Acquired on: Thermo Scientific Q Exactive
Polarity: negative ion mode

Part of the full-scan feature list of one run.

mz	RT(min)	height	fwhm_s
151.061	1.05	2.1e5	38
94.951	1.06	8.4e4	6
116.032	1.06	6.9e4	5
91.030	1.14	5.0e4	5
130.040	1.18	1.2e5	10
94.951	1.18	8.3e4	12
95.010	1.24	6.6e4	5
112.090	1.24	5.4e4	6
116.112	1.24	4.9e4	6
136.017	1.27	6.6e4	7
112.014	1.27	5.8e4	20
120.987	1.28	5.6e4	13
88.998	1.28	4.2e4	13
116.035	1.31	9.2e4	4
130.134	1.33	8.2e4	7
91.030	1.33	5.8e4	13
121.072	1.33	5.5e4	12
89.051	1.36	3.9e4	5
114.936	1.37	6.7e4	16
116.035	1.38	7.9e4	3
130.041	1.39	7.6e4	9
94.951	1.39	5.3e4	14
95.010	1.40	6.5e4	12
112.090	1.40	5.0e4	17
89.051	1.40	3.9e4	31
116.112	1.41	4.9e4	12
179.038	1.46	3.1e5	29
120.987	1.47	5.4e4	27
88.998	1.47	4.1e4	27
130.040	1.48	8.5e4	6
136.017	1.49	6.6e4	55
114.936	1.49	6.5e4	6
145.051	1.49	6.1e4	7
121.072	1.50	5.4e4	31
120.988	1.51	4.4e4	3
116.112	1.51	3.9e4	6
95.011	1.51	3.7e4	6
116.035	1.52	7.4e4	51
145.051	1.56	6.1e4	7
115.004	1.60	4.3e4	4
145.051	1.63	5.7e4	4
92.975	1.63	4.3e4	73
121.072	1.73	4.2e4	5
130.135	1.76	5.8e4	6
130.040	1.78	5.3e4	12
120.987	1.79	4.6e4	30
119.976	1.79	4.4e4	68
118.918	1.81	4.5e4	48
91.030	1.84	5.0e4	28
130.135	1.85	4.9e4	9
121.072	1.85	4.5e4	46
489.278	1.87	2.1e5	9
105.960	1.88	9.2e4	10
433.141	1.88	8.9e4	9
217.977	1.91	6.4e4	9
100.946	1.92	2.5e5	9
421.227	1.92	1.4e5	11
293.180	1.92	1.0e5	13
321.211	1.92	3.7e4	10
332.174	1.93	4.8e4	7
98.956	1.93	4.7e4	9
239.997	1.93	3.8e4	12
473.283	1.94	1.4e5	9
439.113	1.95	1.4e5	8
350.126	1.95	9.1e4	10
266.148	1.95	5.0e4	6
347.151	1.95	4.9e4	9
200.986	1.95	4.7e4	9
279.164	1.96	5.5e4	13
218.979	1.97	1.1e5	8
417.211	1.97	4.7e4	9
172.991	1.98	3.7e5	9
187.007	1.98	1.5e5	8
158.987	1.98	4.9e4	7
267.152	1.98	4.6e4	9
279.127	1.99	4.2e4	9
283.111	2.00	7.1e4	9
91.030	2.00	4.2e4	9
230.997	2.03	4.5e4	9
213.964	2.06	7.4e4	9
243.992	2.08	9.3e4	16
217.018	2.09	4.0e4	10
239.129	2.15	4.6e4	11
126.953	2.16	1.8e5	6
255.088	2.17	6.2e4	6
497.168	2.18	1.7e5	5
207.012	2.18	1.2e5	6
249.078	2.18	5.8e4	6
241.072	2.19	1.3e5	5
272.883	2.19	4.8e4	73
185.028	2.19	3.8e4	8
199.007	2.21	4.7e4	8
82.954	2.22	4.3e5	8
84.951	2.22	1.6e5	8
203.002	2.23	4.4e4	8
367.359	2.24	6.2e4	9
160.914	2.24	4.5e4	5
171.012	2.26	2.8e5	6
208.976	2.26	4.3e4	6
327.233	2.27	3.2e5	6
277.145	2.27	5.3e4	7
339.327	2.27	5.3e4	8
200.986	2.28	6.8e4	16
311.296	2.29	4.0e5	6
309.280	2.29	6.0e4	5
329.249	2.29	4.0e4	7
122.061	2.30	4.0e4	13
168.067	2.31	1.2e5	6
143.991	2.31	8.6e4	34
297.280	2.31	8.2e4	6
357.938	2.31	6.8e4	14
305.249	2.31	6.6e4	5
269.140	2.31	5.4e4	5
421.876	2.31	4.3e4	14
307.264	2.31	3.7e4	6
343.286	2.32	2.8e5	5
150.056	2.32	1.3e5	11
567.536	2.32	8.3e4	4
284.114	2.32	8.0e4	5
379.252	2.32	7.7e4	5
451.151	2.32	7.4e4	5
343.899	2.32	4.3e4	13
269.249	2.34	4.0e5	5
339.927	2.34	1.4e5	13
915.600	2.34	1.1e5	7
539.504	2.34	9.9e4	3
773.589	2.34	9.5e4	7
267.233	2.34	8.0e4	6
91.030	2.34	6.5e4	16
975.620	2.34	5.7e4	6
329.270	2.34	5.6e4	5
277.217	2.34	5.2e4	5
221.987	2.34	4.6e4	5
313.931	2.34	3.9e4	87
239.202	2.34	3.8e4	11
253.218	2.35	3.8e5	6
315.254	2.35	3.6e5	5
177.997	2.35	9.2e4	6
530.466	2.35	7.0e4	8
287.612	2.35	7.0e4	4
124.984	2.35	6.9e4	12
301.239	2.35	5.6e4	5
182.046	2.36	2.5e5	6
351.221	2.36	8.7e4	5
511.473	2.36	7.6e4	4
107.050	2.36	6.9e4	6
81.046	2.36	4.5e4	21
447.135	2.37	2.6e5	5
138.056	2.37	1.0e5	9
254.031	2.37	5.3e4	5
243.900	2.37	5.0e4	14
94.951	2.37	4.3e4	6
976.624	2.37	3.8e4	7
231.944	2.37	3.7e4	11
529.463	2.38	1.6e5	8
697.292	2.38	9.2e4	7
698.286	2.38	6.1e4	7
679.318	2.38	6.1e4	6
774.592	2.38	6.0e4	7
288.620	2.38	4.8e4	8
301.217	2.39	2.2e5	9
275.046	2.39	1.1e5	12
599.490	2.39	1.0e5	8
163.040	2.39	1.0e5	7
277.181	2.39	7.2e4	6
657.559	2.39	4.4e4	7
214.109	2.40	1.1e5	5
225.186	2.40	4.3e4	7
171.056	2.40	3.7e4	7
655.553	2.41	4.0e5	10
154.015	2.41	2.5e5	9
313.239	2.41	5.0e4	5
220.147	2.41	4.1e4	12
297.244	2.42	3.9e5	6
149.024	2.42	1.6e5	12
251.014	2.42	1.2e5	10
255.067	2.42	6.3e4	5
94.951	2.42	5.3e4	25
473.400	2.42	4.0e4	5
236.106	2.42	3.9e4	4
293.176	2.43	2.5e5	5
136.016	2.43	4.0e4	6
179.038	2.44	3.0e5	34
655.422	2.44	2.7e5	14
656.556	2.44	1.7e5	10
585.329	2.44	7.8e4	8
701.558	2.44	7.2e4	8
296.617	2.44	6.1e4	6
683.584	2.44	4.5e4	12
233.155	2.45	3.6e5	9
130.059	2.45	1.1e5	9
253.124	2.45	7.1e4	6
101.981	2.45	5.0e4	19
95.010	2.45	4.6e4	11
121.073	2.45	3.7e4	6
167.038	2.45	3.7e4	7
165.041	2.46	4.4e5	8
222.085	2.47	3.2e5	6
269.212	2.48	3.7e5	6
305.024	2.48	7.8e4	8
